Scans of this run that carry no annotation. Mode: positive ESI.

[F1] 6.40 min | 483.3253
86.0888	12
95.0780	5
104.1012	21
121.0947	9
124.9959	10
143.0218	4
148.1251	6
184.0695	100
199.1449	5
216.9505	4
227.0038	5
228.9790	5
244.0955	5
245.2211	4
256.2575	6
263.1454	7
266.2542	5
281.9661	5
299.2610	6
337.2236	4
339.2855	27
341.3040	4
344.1254	4
371.2155	4
395.9970	4
399.2045	4
415.2773	5
464.3113	5

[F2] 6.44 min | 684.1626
86.1063	10
146.9791	9
149.0927	9
190.0215	10
192.9404	12
263.1965	9
293.1073	11
327.1947	9
388.1450	11
481.7437	9
499.1576	9
500.1766	9
521.1413	73
522.1409	17
540.1439	11
548.5706	10
554.3068	9
579.1453	10
584.4996	10
594.1697	34
595.1612	22
603.3340	8
612.1695	20
627.1624	10
638.1563	10
656.1642	100
657.1703	59
658.1765	19

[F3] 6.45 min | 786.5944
105.1082	3
167.1360	3
184.0712	85
185.0706	5
233.1631	3
249.2650	4
265.2512	9
266.1590	3
267.2596	3
308.2001	3
329.1653	3
337.2673	5
339.2875	5
341.3008	13
352.2776	5
353.2887	4
417.1796	4
462.7443	3
541.3296	3
575.7379	3
601.5201	3
603.5339	39
604.5328	11
605.5496	100
606.5539	10
614.1740	4
616.1775	3
784.5718	3

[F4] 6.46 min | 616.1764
498.1498	2
543.1477	1
544.1525	1
555.1688	3
556.1685	1
557.1625	40
558.1658	15
559.1668	3
614.1804	7
616.1757	100

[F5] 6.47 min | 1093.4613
358.1806	4
361.2625	3
365.2635	3
426.7129	5
502.2956	4
520.3331	15
524.2733	5
529.2747	3
542.3063	3
600.3577	3
603.5305	5
614.1727	15
616.1736	100
617.1815	43
618.1786	10
619.1909	3
630.3448	3
657.1663	3
750.5294	4
751.3766	3
849.4412	3
867.0963	3
931.3970	4
937.7624	4
964.3777	3
1012.6951	5
1057.8954	4
1078.3020	3

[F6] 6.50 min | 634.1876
123.1107	4
130.0615	2
166.0881	3
188.0713	3
216.0248	3
221.1046	3
223.1054	3
282.1464	3
306.1642	2
361.6509	3
421.0621	3
507.2666	3
515.1508	3
557.1644	10
558.1613	5
565.9259	3
573.1896	3
576.5153	3
598.7844	3
604.8343	3
614.1795	5
615.2018	3
616.1751	100
616.3412	4
617.1854	30
618.1866	13
632.1723	5
634.1937	3

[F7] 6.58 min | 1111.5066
104.0449	4
104.1032	3
105.1053	3
282.2799	3
285.1974	4
315.1411	4
355.3185	3
471.2514	3
496.3315	8
500.9990	3
519.3246	4
609.8546	5
614.1860	3
615.2141	3
616.1740	34
617.1927	7
668.6072	3
721.4233	3
762.7795	3
778.9310	3
796.6295	3
799.2391	6
799.2773	7
825.4659	3
837.1227	4
912.4167	3
1109.4963	7
1111.5038	100

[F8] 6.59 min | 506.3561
83.0805	6
104.1029	43
105.1081	7
110.1037	6
124.9951	18
133.0958	4
135.0070	4
146.9750	9
155.0060	5
162.0094	4
184.0706	100
187.9806	6
205.1525	5
215.1872	5
264.2659	7
282.2821	6
321.9203	4
324.9995	5
327.2160	5
333.2941	6
337.2687	12
363.2924	54
364.2904	18
365.2886	4
380.2456	4
386.4677	7
436.7224	4
506.3586	42

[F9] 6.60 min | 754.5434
86.0891	3
129.0971	4
147.1072	6
184.0700	17
228.1318	3
239.0910	4
242.1833	4
260.1954	21
268.2249	10
287.2334	3
337.0992	4
337.2700	6
339.2878	4
342.2078	4
361.2716	10
373.2745	4
382.2689	37
383.2725	8
437.1804	3
467.3555	17
487.3231	4
488.3188	5
495.3573	14
496.3501	5
608.4363	5
612.5477	3
613.5499	9
754.5397	100

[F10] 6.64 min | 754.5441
129.1037	17
130.1021	8
184.0706	32
255.0286	8
260.1918	22
268.2266	16
282.2757	13
307.3021	16
314.2047	9
321.1903	9
337.2733	19
340.2882	10
341.3050	12
347.0213	10
361.2798	33
368.3470	15
373.2808	18
382.2681	54
467.3598	11
470.3147	9
475.2337	12
493.3521	9
495.3493	11
598.8168	9
611.5370	10
705.0655	10
751.6061	12
754.5472	100

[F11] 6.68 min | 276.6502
95.0804	9
104.1028	63
109.0970	10
112.9866	16
114.0315	8
130.9980	11
136.9290	12
138.9606	9
149.0083	22
150.0412	10
154.9377	14
167.0208	14
172.9477	13
174.9812	14
180.9500	10
184.0717	100
185.0765	10
190.9603	21
192.9539	9
198.9630	16
200.9984	13
202.0102	8
210.9653	12
216.9755	19
227.0267	10
228.9764	11
232.9681	12
236.9847	11

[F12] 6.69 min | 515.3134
86.0900	4
104.1020	46
146.9781	4
184.0715	2
216.9772	1
240.0974	4
313.2722	10
314.2804	2
359.1811	3
449.1985	2
459.2476	100
460.2521	12
467.2060	2
478.2643	2
478.3301	13
479.3329	3
485.7772	7
486.2761	5
486.7753	1
496.2704	1
515.3132	23

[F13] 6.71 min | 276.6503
86.0915	11
87.0929	8
104.1030	27
105.1040	6
120.9285	7
124.9937	16
141.0393	6
154.9382	8
162.9441	14
167.0201	6
174.9833	17
179.1414	6
180.9610	6
184.0694	100
190.9601	26
192.9567	14
194.9927	6
195.9412	7
198.9660	6
210.9690	21
216.9767	34
224.0487	10
228.9771	20
239.0153	9
242.0607	8
243.0619	7
246.9911	7
262.0351	6

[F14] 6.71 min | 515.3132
104.1020	27
146.9770	7
163.1190	1
164.9898	1
184.0701	2
216.9777	2
240.0998	4
254.9928	1
313.2709	11
419.2511	1
449.1945	1
456.7449	1
459.2484	100
460.2605	6
475.2060	2
478.2559	2
478.3280	7
479.2598	1
479.3336	4
485.7758	5
486.2803	1
496.2621	2
515.3104	12

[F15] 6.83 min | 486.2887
86.0893	4
98.9789	9
104.1012	60
105.1062	18
107.0862	4
109.0955	4
124.9956	15
125.9982	5
127.0004	8
155.0106	7
184.0703	100
185.0741	26
186.0770	6
186.1402	6
198.0027	4
239.2331	7
249.1044	4
284.0331	4
313.2725	75
313.3279	4
314.2776	14
315.2815	4
316.3029	9
414.2778	4
422.2154	4
470.2951	4
483.3645	38
484.3659	4

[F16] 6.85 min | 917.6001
104.1019	7
184.0712	1
216.0587	2
266.2820	6
284.2994	2
285.2965	2
308.2994	2
339.2878	35
340.2912	9
411.2429	1
419.2572	3
420.2893	5
438.2949	44
439.2980	11
440.3021	3
462.2978	16
463.3005	5
480.3099	83
481.3124	17
482.2548	5
482.3116	4
482.3590	100
483.2607	1
483.3640	23
484.3633	6
504.3410	2
522.3499	4
870.4830	1

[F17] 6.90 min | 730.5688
101.0657	5
135.1085	5
149.1265	5
156.0102	8
184.0712	68
203.0181	5
239.2278	6
303.1820	5
307.3032	5
308.2990	7
337.2724	60
338.2740	15
339.2879	100
340.2874	7
364.3146	5
367.3223	14
390.2764	16
391.2842	6
392.2953	20
393.2646	5
485.7145	6
586.5072	6
586.8137	6
587.5359	10
588.5388	5
591.5678	12
592.5742	12
629.5338	5

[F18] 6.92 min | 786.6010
104.1000	1
184.0702	100
185.0760	5
186.0796	2
245.2220	1
247.2332	1
249.2533	1
263.2321	1
265.2557	3
339.2881	1
341.3043	2
350.2710	2
352.2773	2
421.2739	1
508.2989	1
524.3773	1
567.7318	1
601.5118	1
603.5306	15
603.7999	1
604.5292	5
605.5474	46
606.5458	8
607.5516	1
731.4771	1
784.5667	2
786.5931	6

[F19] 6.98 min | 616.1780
126.9954	7
179.9683	7
185.8892	8
211.1464	6
230.1549	7
238.1063	7
252.2650	8
279.2708	6
285.2731	10
286.0366	7
293.0952	8
312.1419	7
331.2371	7
341.3050	23
369.1891	7
464.1968	7
473.1693	6
498.2446	7
499.1668	6
501.7566	10
520.5192	8
532.0110	7
557.1658	28
558.1592	11
559.1613	11
594.3354	6
614.1863	11
616.1728	100

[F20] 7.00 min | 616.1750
104.1024	7
129.1003	6
177.9946	7
188.1080	6
249.2564	6
257.1404	7
267.2621	9
292.1239	6
319.2234	7
341.2992	38
342.3112	6
348.0917	6
372.2207	6
437.1635	6
450.2607	11
452.2581	6
459.2273	7
472.2945	6
479.3476	7
493.7586	6
494.5020	10
496.7536	6
527.3568	5
555.1586	8
557.1547	25
558.1611	8
559.1794	8
616.1771	100

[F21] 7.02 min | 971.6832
104.1009	6
173.0185	2
264.2710	4
292.2955	3
311.1377	2
464.3129	12
465.3168	4
488.3373	2
490.2882	2
506.3262	10
507.3359	4
508.2757	5
508.3741	100
508.4757	3
509.2720	3
509.3786	38
510.3549	18
510.4720	2
511.3545	3
530.3583	5
612.5980	3
614.6179	3
630.6146	11
631.6177	8
895.5180	2
954.7256	4
955.7144	3
967.4994	2

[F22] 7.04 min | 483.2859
88.0906	15
104.1010	35
105.1092	8
155.0098	8
176.9890	13
181.0191	7
181.0888	7
184.0729	13
201.1491	11
235.1241	10
236.1400	7
252.9228	7
256.2655	9
310.3066	10
313.2753	10
326.9454	8
337.1165	11
339.2846	25
340.2898	11
363.2782	7
364.9655	7
425.2516	10
437.7334	8
440.0089	7
443.2523	100
444.2482	15
459.2060	8
480.3419	8

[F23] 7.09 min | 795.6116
123.0780	2
124.9955	3
184.0699	100
185.0749	5
247.2376	2
251.1514	2
265.1272	2
310.2943	2
341.2925	5
353.2813	2
361.1651	2
375.0720	2
442.2016	2
445.2738	2
471.2623	2
522.2195	2
563.5433	2
605.5483	2
606.5518	27
606.8163	2
607.5570	15
608.5814	5
609.5619	2
655.5558	3
656.5630	2
708.3331	2
713.5231	2
736.5895	2

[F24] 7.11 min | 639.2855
164.0721	11
179.0528	11
182.1190	9
190.9654	11
230.9841	8
248.9920	9
267.1663	9
298.9409	10
317.0276	11
319.2187	8
335.0014	38
341.1499	12
355.0077	11
355.2643	8
361.2866	8
391.0317	15
393.0862	8
409.0414	11
422.2164	10
439.5172	8
477.2274	51
478.2254	9
495.2371	15
496.2367	10
497.8134	8
574.2225	8
637.4297	8
639.2845	100

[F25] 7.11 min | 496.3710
86.0894	12
104.1041	17
105.1029	9
107.0438	7
119.0808	10
120.0777	10
123.1147	8
124.9923	28
155.0634	7
173.0213	7
181.0182	7
184.0692	100
213.9986	6
225.0061	9
239.1517	13
263.1166	8
267.1135	6
322.3063	8
323.3105	7
327.3020	14
342.0068	7
353.2993	9
354.3984	7
451.2188	7
463.2998	11
478.3831	8
494.3566	30
496.3701	6

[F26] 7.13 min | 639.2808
89.0531	6
172.9494	7
190.9596	6
228.9731	11
233.1793	7
234.1892	10
253.2654	6
257.1371	7
298.9886	12
301.0232	6
316.9842	12
327.9742	6
342.2612	6
349.1316	7
360.2469	10
373.0141	6
391.0222	28
421.1956	9
423.2661	8
459.2215	8
477.2255	48
483.7446	6
489.3341	9
495.2374	25
496.2362	6
530.3424	6
585.2386	6
639.2779	100

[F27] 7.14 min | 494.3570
98.9789	17
104.1020	12
112.1222	8
124.9950	40
135.1136	9
149.1264	7
150.1375	7
155.0138	8
179.0225	6
183.0557	8
184.0692	100
225.0535	6
231.0831	6
238.9090	7
240.0926	6
255.1570	6
259.2736	6
307.1174	13
353.3070	22
354.3065	12
374.8127	6
384.2118	10
466.1013	9
487.2468	6
494.3640	13

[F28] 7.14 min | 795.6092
98.9807	2
104.1029	2
125.0006	2
126.0498	2
159.0867	2
184.0711	100
185.0734	5
186.0754	2
247.2456	4
281.0739	3
310.2110	2
339.2909	2
341.2950	5
424.0471	2
473.1825	2
519.8041	2
556.5131	2
578.4130	2
605.5437	7
605.5958	2
606.5525	23
607.5571	17
608.5608	8
653.5543	3
666.0128	2
791.9615	3
792.6107	3
795.6061	5

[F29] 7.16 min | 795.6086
95.0859	2
111.1121	2
126.1309	2
157.1271	2
179.0781	2
184.0705	100
184.1285	4
185.0744	10
264.2784	2
265.1255	3
315.3039	2
339.2945	3
354.2905	2
356.1799	2
402.9133	2
458.9352	2
573.3409	2
579.3115	2
592.4260	2
605.5457	2
606.5513	18
607.5540	14
608.5668	4
609.5741	3
644.4633	3
653.5402	3
771.8107	2
795.6010	3

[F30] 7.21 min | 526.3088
98.9798	4
118.9219	3
123.1149	3
124.9328	6
124.9930	3
151.1444	2
167.9716	3
169.1169	2
173.0199	5
175.1412	2
184.0699	100
184.1405	3
185.0737	11
187.0919	2
258.1033	2
267.2641	2
267.3316	2
316.9570	2
339.2869	2
340.2945	2
341.3033	42
342.3082	18
343.3035	3
354.3001	2
389.3084	2
413.7350	2
425.1633	2
463.2265	2

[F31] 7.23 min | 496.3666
104.1033	25
124.9948	19
127.0467	11
128.0363	8
129.0442	31
174.9825	8
181.0162	9
184.0707	100
185.0702	14
185.0898	13
195.9428	7
236.9882	8
240.0981	20
263.0505	7
265.8689	10
294.0205	8
311.9713	9
313.2877	9
323.2678	8
333.0401	7
393.2919	77
393.3370	9
452.3635	40
453.3583	8
478.3410	12
493.3209	10
494.3836	8
496.3659	12

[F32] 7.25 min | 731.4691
87.0494	12
184.0705	100
200.1366	8
237.1195	7
265.2451	8
268.2238	54
269.2300	8
294.3104	6
307.2989	6
337.2729	34
338.2749	11
339.2892	60
340.2945	13
382.2690	54
383.2726	18
392.2887	10
393.2988	9
450.3289	12
467.3585	19
495.3514	13
496.3610	12
546.3612	7
587.5324	6
589.5498	13
590.5493	8
591.5715	9
727.4738	8
728.4571	9

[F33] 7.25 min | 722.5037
115.0722	5
129.0954	6
133.0832	14
149.1313	4
165.0843	7
171.1134	5
175.0898	5
177.1117	5
184.0701	100
185.0733	6
235.1460	4
247.2016	13
261.2170	8
273.2161	4
284.1053	6
291.2270	23
292.2269	4
311.2107	4
335.2491	5
341.1529	4
341.3021	4
361.2648	6
487.2719	6
562.2681	5
585.5159	4
705.4722	11
720.5601	6
722.5123	10

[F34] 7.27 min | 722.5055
79.0503	5
86.0919	6
89.0524	7
104.1044	7
133.0818	20
177.1074	6
184.0703	100
190.1362	7
204.0909	5
239.2455	5
247.2025	8
248.2079	6
274.2186	5
291.1468	6
291.2301	9
303.2664	5
337.2702	6
390.2934	5
494.2495	6
540.5402	5
580.3367	5
585.5092	7
681.4686	5
682.4793	11
705.4724	7
706.4783	5
720.5533	7
722.5108	9

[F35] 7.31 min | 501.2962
119.0833	2
145.9950	2
164.0081	1
194.9988	6
205.0605	2
209.0788	1
223.0916	3
290.9326	2
329.1541	1
341.3040	21
342.3063	3
361.2744	5
363.2833	2
375.2666	2
381.3017	3
382.9793	2
440.1053	2
443.2532	15
461.2051	2
461.2640	100
462.2660	12
470.7755	3
477.2266	6
478.2308	2
479.7646	2
495.2402	7
496.2163	2
496.2479	2

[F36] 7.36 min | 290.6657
86.0924	13
104.1043	46
112.9849	15
124.9991	13
132.0338	13
136.9254	22
149.0091	26
172.9464	21
174.9819	16
180.9538	33
184.0680	100
188.9199	12
190.0503	11
190.9606	34
192.9536	12
198.9694	13
206.0376	11
208.9674	13
210.9655	14
215.9858	12
216.9761	23
226.9356	13
228.9780	46
242.0647	19
244.0214	16
246.9922	13
257.0230	12
260.0689	13

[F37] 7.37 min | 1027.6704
104.1008	5
207.9990	1
282.2786	2
393.2128	1
420.1625	2
487.2799	9
504.3039	2
506.3500	3
524.3701	27
525.3790	7
526.3887	2
540.5467	1
546.3519	100
546.6646	1
547.3525	37
547.9770	1
548.2974	1
548.3521	7
548.4006	3
549.3990	1
550.3819	1
563.3192	1
706.5563	1
783.5668	1
945.5258	1
953.7023	1
982.9664	1
1025.5310	1

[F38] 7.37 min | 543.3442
86.0907	2
104.1019	40
146.9781	6
184.0724	2
240.0961	2
341.3025	7
373.1908	1
477.2376	2
487.2793	100
488.2878	7
506.3038	1
506.3642	5
507.3595	2
513.8052	5
514.3112	4
524.3776	1
541.3350	1
543.3424	13

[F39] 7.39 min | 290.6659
104.1007	22
104.1222	9
112.9855	19
122.1035	11
124.9959	24
134.9948	10
136.9257	9
149.0058	10
162.9433	17
167.0218	19
174.9525	8
181.0199	17
184.0688	100
185.0722	12
190.9592	35
206.9419	12
216.9814	11
226.0260	10
228.9776	13
230.9932	8
239.0229	10
240.0097	9
240.1219	11
244.0242	13
246.9844	12
255.9972	9
258.0403	18
280.0754	9

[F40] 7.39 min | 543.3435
86.0941	2
104.1015	28
146.9792	5
177.1075	2
184.0753	3
240.0961	3
284.2919	2
341.3066	5
342.3130	2
343.6549	2
373.2114	2
459.2269	2
478.2338	2
487.2785	100
487.3495	3
488.2814	9
495.2417	3
502.2900	2
503.2474	2
506.3678	3
507.3652	4
513.8105	3
514.3142	2
515.3284	2
522.5222	2
524.3692	3
534.2462	4
543.3436	9

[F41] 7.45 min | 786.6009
124.9959	2
155.0084	1
184.0703	100
185.0731	5
265.2522	3
339.2972	2
341.3089	1
352.2802	1
603.5341	12
604.5320	2
605.5479	21
606.5568	3
784.5840	1
786.6041	7

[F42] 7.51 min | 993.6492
104.0992	7
274.0897	9
282.1890	8
323.3091	6
341.3055	16
366.1414	7
422.2643	7
422.7705	7
425.3043	20
426.2963	11
448.3185	8
450.3366	8
451.3389	15
466.3246	69
468.3425	100
468.5244	6
469.3564	39
524.3663	19
525.2996	6
525.3776	8
527.3123	12
528.3255	8
528.7790	6
572.3698	8
619.6467	9
676.4175	7
705.5648	6
756.5342	6

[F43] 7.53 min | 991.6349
104.1048	2
155.0130	2
184.0690	2
198.0519	2
294.3136	7
306.8948	2
341.3016	6
392.2930	2
412.9829	2
421.2754	4
422.2782	2
423.2829	2
448.3175	6
449.3221	2
466.3289	100
467.3311	24
468.3342	14
482.3322	2
508.3065	5
509.3220	2
510.3941	3
524.3713	10
525.3776	3
526.3135	13
527.3152	3
532.3704	3
626.8425	2
690.4179	2

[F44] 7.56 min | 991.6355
104.0991	2
198.0527	1
266.9308	1
294.3115	7
296.3247	1
341.3080	5
342.3038	2
421.2826	3
423.2893	4
447.7246	2
448.3185	5
466.3289	100
466.5128	2
467.3283	24
468.3191	2
468.3450	2
508.3008	4
510.3868	2
511.3924	2
524.3718	13
525.3749	3
526.3197	7
527.3171	3
528.3093	3
532.3721	5
767.3975	2
869.4656	1
962.9927	1

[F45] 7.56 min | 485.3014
105.1091	2
120.9609	4
140.0751	3
145.9924	2
176.9892	14
228.9779	3
247.1169	2
258.1558	2
273.2896	2
294.3165	8
295.3241	3
312.3312	3
326.9965	2
341.3067	7
347.9706	2
364.9782	4
423.2134	2
427.2578	8
445.2682	100
446.2701	6
448.2451	4
461.2375	5
462.2319	2
463.7722	2
466.3188	2
479.2452	7
481.2646	4
485.3024	2

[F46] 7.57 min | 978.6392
143.1208	3
155.0174	2
198.0541	3
265.2699	3
294.3131	2
295.3159	5
313.3281	3
366.1334	3
423.2853	6
448.3183	12
449.3163	5
460.1468	3
466.3291	100
467.3312	24
468.3417	8
478.3216	3
508.3815	18
509.3750	9
510.2919	13
510.3909	85
511.3924	30
511.5269	3
538.3298	3
563.5203	3
602.6184	3
609.3752	3
632.6237	6
737.2533	3

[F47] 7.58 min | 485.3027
109.0616	3
137.0590	5
145.9924	9
176.1437	5
176.9885	18
184.0697	6
195.0028	5
195.2035	3
216.1449	4
270.9241	3
290.9371	4
310.3043	5
313.2854	3
341.3018	15
342.3065	9
390.2101	3
407.3522	3
422.0872	4
427.2588	8
442.1923	3
443.2681	3
445.2693	100
446.2763	7
447.4150	3
461.2347	3
477.2362	4
481.2642	3
483.2050	3

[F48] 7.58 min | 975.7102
155.0121	6
184.0763	15
245.1817	6
264.2675	35
265.2756	10
289.1473	6
341.3090	10
448.3147	6
466.3290	81
467.3250	7
498.7503	6
508.3760	100
509.3792	14
510.2863	7
510.3933	83
511.3925	43
532.3803	9
612.6137	16
613.6110	15
630.6133	76
631.6302	32
632.6181	6
780.5933	5
792.6863	8
865.6177	5
897.5040	6
954.7253	20
955.7067	8

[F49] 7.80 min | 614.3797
89.0548	5
119.0442	5
126.0497	10
127.0346	6
138.0497	100
139.0540	7
144.0660	9
168.0632	38
168.1725	6
169.0620	10
177.1066	8
184.0724	5
186.0764	24
187.0855	6
204.0840	27
205.0814	9
252.2668	5
264.2647	80
265.2700	30
282.2808	13
366.1387	29
415.2595	6
502.4991	5
503.4917	12
505.5353	5
520.5119	44
521.5148	22
548.3475	5

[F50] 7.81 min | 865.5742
123.1096	6
184.0694	17
184.1145	5
185.0721	6
197.1842	7
203.0788	5
245.2298	6
264.2462	11
265.3050	8
284.0941	6
293.1294	5
341.3043	10
359.7160	8
506.3563	11
518.4912	7
584.1789	12
603.5368	86
604.5390	34
605.5474	100
606.5491	35
703.9482	5
732.7588	7
752.5168	5
775.5455	7
786.0088	5
808.5892	7
847.5424	5
863.5176	6

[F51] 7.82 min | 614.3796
126.0538	11
138.0508	90
139.0552	9
163.0706	4
168.0627	54
169.0696	7
186.0705	5
193.1218	5
204.0846	31
249.2511	4
252.2671	4
258.1599	4
264.2679	100
265.2686	18
282.2798	11
327.2003	4
336.2592	4
366.1335	33
367.1470	6
416.2506	5
490.4899	8
502.4976	9
503.5038	9
504.5060	11
505.5215	4
520.5082	42
521.5180	19
522.5117	5

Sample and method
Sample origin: Homo sapiens
Acquired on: maXis
Material: sputum
Method: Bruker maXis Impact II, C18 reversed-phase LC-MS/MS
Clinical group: cystic fibrosis
Extract: ethyl acetate and methanol
Dataset: Longitudinal CF Sputum Samples
Repository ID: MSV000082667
